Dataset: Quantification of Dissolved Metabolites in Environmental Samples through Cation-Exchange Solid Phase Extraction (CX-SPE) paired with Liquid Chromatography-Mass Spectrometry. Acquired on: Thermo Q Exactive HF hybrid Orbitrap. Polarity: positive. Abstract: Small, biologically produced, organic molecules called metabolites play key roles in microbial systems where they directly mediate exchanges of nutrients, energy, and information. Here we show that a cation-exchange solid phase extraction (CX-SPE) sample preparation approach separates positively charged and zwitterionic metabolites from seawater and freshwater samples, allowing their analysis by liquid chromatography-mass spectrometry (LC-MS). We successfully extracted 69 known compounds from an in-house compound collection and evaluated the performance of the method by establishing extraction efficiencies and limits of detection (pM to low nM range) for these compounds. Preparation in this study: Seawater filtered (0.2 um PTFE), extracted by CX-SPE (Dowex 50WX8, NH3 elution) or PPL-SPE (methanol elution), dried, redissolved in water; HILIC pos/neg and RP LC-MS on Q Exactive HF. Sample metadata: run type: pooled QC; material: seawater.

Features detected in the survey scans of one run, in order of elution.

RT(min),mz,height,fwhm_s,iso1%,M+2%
8.54,136.076,2.0e4,9,-,-
8.55,379.172,2.8e4,53,-,-
8.57,244.080,1.3e5,17,-,-
8.57,213.160,1.8e4,20,-,-
8.57,100.040,1.7e4,11,-,-
8.58,163.087,2.0e4,9,-,-
8.62,477.163,1.2e5,9,20,-
8.62,125.130,4.1e4,10,-,-
8.62,448.164,2.2e4,19,-,-
8.63,162.113,6.7e4,16,-,-
8.63,455.167,3.5e4,34,-,-
8.63,183.048,3.5e4,14,-,-
8.63,252.138,3.2e4,84,-,-
8.63,89.108,2.5e4,22,-,-
8.63,218.936,2.5e4,43,-,-
8.63,430.022,2.1e4,25,-,-
8.63,397.398,2.0e4,43,-,-
8.63,400.887,2.0e4,22,-,-
8.63,235.913,1.9e4,8,-,-
8.63,195.113,1.9e4,5,-,-
8.63,189.074,1.9e4,10,-,-
8.65,105.045,1.0e5,11,-,-
8.65,492.238,1.7e4,9,-,-
8.66,180.984,3.6e4,8,-,-
8.66,340.619,2.9e4,29,-,-
8.68,183.186,2.5e4,24,-,-
8.70,461.139,9.3e4,39,-,-
8.70,474.145,6.2e4,10,-,-
8.70,467.147,6.2e4,40,-,-
8.70,388.124,2.7e4,9,-,-
8.70,189.020,2.3e4,31,-,-
8.70,252.025,2.0e4,18,-,-
8.70,233.915,1.8e4,12,-,-
8.71,210.110,5.8e4,10,-,-
8.71,190.013,4.5e4,11,-,-
8.71,275.104,3.3e4,38,-,-
8.71,579.277,2.6e4,16,-,-
8.73,152.082,1.5e5,4,-,-
8.73,131.082,1.4e5,4,-,-
8.73,195.123,1.4e5,4,-,-
8.73,117.066,1.4e5,4,-,-
8.73,184.108,1.4e5,5,-,-
8.73,170.129,1.3e5,6,-,-
8.73,123.056,1.3e5,4,-,-
8.73,180.113,1.3e5,7,-,-
8.73,123.092,1.3e5,4,-,-
8.73,138.066,1.3e5,4,-,-
8.73,89.071,1.3e5,4,-,-
8.73,139.123,1.2e5,4,-,-
8.73,143.118,1.2e5,5,-,-
8.73,134.071,1.2e5,5,-,-
8.73,143.082,1.2e5,4,-,-
8.73,381.110,1.2e5,6,-,-
8.73,108.056,1.1e5,5,-,-
8.73,232.119,1.1e5,4,-,-
8.73,176.093,1.1e5,5,-,-
8.73,189.114,1.1e5,4,-,-
8.73,153.077,1.1e5,4,-,-
8.73,169.097,1.1e5,7,-,-
8.73,96.056,9.9e4,4,-,-
8.73,125.091,9.7e4,6,-,-
8.73,121.076,9.3e4,7,-,-
8.73,162.102,9.2e4,4,-,-
8.73,319.055,8.7e4,9,-,-
8.73,153.102,8.7e4,7,-,-
8.73,257.151,8.4e4,50,-,-
8.73,107.061,8.3e4,4,-,-
8.73,229.119,8.3e4,4,-,-
8.73,195.088,8.1e4,6,-,-
8.73,144.077,7.7e4,5,-,-
8.73,412.390,7.6e4,6,-,-
8.73,246.134,7.6e4,4,-,-
8.73,151.087,7.3e4,4,-,-
8.73,137.107,7.0e4,6,-,-
8.73,127.050,6.2e4,18,-,-
8.73,273.147,6.2e4,6,-,-
8.73,180.109,6.0e4,6,-,-
8.73,239.149,5.6e4,6,-,-
8.73,298.177,3.6e4,26,-,-
8.73,173.092,3.4e4,13,-,-
8.73,100.040,3.4e4,15,-,-
8.74,193.010,5.7e4,10,-,-
8.74,475.143,3.6e4,17,-,-
8.74,385.126,3.1e4,10,-,-
8.74,103.956,2.6e4,25,-,-
8.74,456.156,2.3e4,11,-,-
8.74,353.207,2.3e4,24,-,-
8.74,193.002,2.3e4,27,-,-
8.74,153.054,2.3e4,9,-,-
8.74,657.255,2.2e4,15,-,-
8.74,427.155,1.7e4,22,-,-
8.76,138.974,1.2e5,9,-,-
8.76,385.197,4.5e4,64,-,-
8.76,550.709,4.4e4,18,-,-
8.76,154.050,3.6e4,41,-,-
8.76,561.082,2.6e4,14,-,-
8.76,369.102,2.6e4,19,-,-
8.76,227.654,2.1e4,7,-,-
8.76,150.113,1.8e4,10,-,-
8.77,152.038,7.3e4,13,-,-
